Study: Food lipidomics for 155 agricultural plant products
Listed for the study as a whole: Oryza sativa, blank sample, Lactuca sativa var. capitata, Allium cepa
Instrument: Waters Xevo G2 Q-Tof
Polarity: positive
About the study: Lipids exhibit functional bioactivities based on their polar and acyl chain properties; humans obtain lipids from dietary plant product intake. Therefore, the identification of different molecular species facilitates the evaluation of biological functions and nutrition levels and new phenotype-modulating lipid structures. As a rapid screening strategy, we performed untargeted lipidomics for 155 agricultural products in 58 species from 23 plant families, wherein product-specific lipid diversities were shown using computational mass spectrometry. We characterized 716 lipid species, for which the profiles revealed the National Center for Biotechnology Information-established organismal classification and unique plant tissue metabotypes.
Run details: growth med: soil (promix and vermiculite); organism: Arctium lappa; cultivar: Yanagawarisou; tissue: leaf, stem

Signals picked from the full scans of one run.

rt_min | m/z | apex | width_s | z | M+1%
3.28 | 587.430 | 1.3e3 | 16 | - | -
3.28 | 255.209 | 9.7e2 | 3 | - | -
3.28 | 806.550 | 6.7e2 | 2 | - | -
3.28 | 631.448 | 5.2e2 | 3 | - | -
3.28 | 837.463 | 4.2e2 | 3 | - | -
3.28 | 813.514 | 3.4e2 | 6 | - | -
3.28 | 846.518 | 3.1e2 | 5 | - | -
3.29 | 802.560 | 1.1e3 | 5 | - | -
3.29 | 773.541 | 1.0e3 | 3 | - | -
3.29 | 147.934 | 8.7e2 | 16 | - | -
3.29 | 834.556 | 7.1e2 | 6 | - | -
3.29 | 255.214 | 7.1e2 | 4 | - | -
3.29 | 835.547 | 6.3e2 | 5 | - | -
3.29 | 756.530 | 5.7e2 | 12 | - | -
3.29 | 343.305 | 5.6e2 | 4 | - | -
3.30 | 817.555 | 1.4e3 | 7 | - | -
3.30 | 811.561 | 1.2e3 | 3 | - | -
3.30 | 760.495 | 1.0e3 | 5 | - | -
3.30 | 389.134 | 8.9e2 | 4 | - | -
3.30 | 778.545 | 8.6e2 | 3 | - | -
3.30 | 396.368 | 7.9e2 | 3 | - | -
3.30 | 304.266 | 7.4e2 | 6 | - | -
3.30 | 803.586 | 4.6e2 | 5 | - | -
3.30 | 566.388 | 4.6e2 | 3 | - | -
3.30 | 613.466 | 3.2e2 | 5 | - | -
3.31 | 335.255 | 9.0e2 | 3 | - | -
3.31 | 337.271 | 7.7e2 | 4 | - | -
3.31 | 816.586 | 6.8e2 | 8 | - | -
3.31 | 787.562 | 5.6e2 | 4 | - | -
3.31 | 1156.727 | 3.6e2 | 3 | - | -
3.32 | 720.492 | 1.1e3 | 4 | - | -
3.32 | 811.590 | 9.5e2 | 12 | - | -
3.32 | 852.603 | 8.3e2 | 11 | - | -
3.32 | 392.294 | 7.8e2 | 6 | - | -
3.32 | 602.413 | 6.4e2 | 7 | - | -
3.32 | 752.539 | 5.7e2 | 4 | - | -
3.32 | 434.804 | 4.7e2 | 2 | - | -
3.32 | 692.507 | 3.3e2 | 4 | - | -
3.33 | 589.481 | 1.2e3 | 3 | - | -
3.33 | 806.532 | 1.1e3 | 32 | - | -
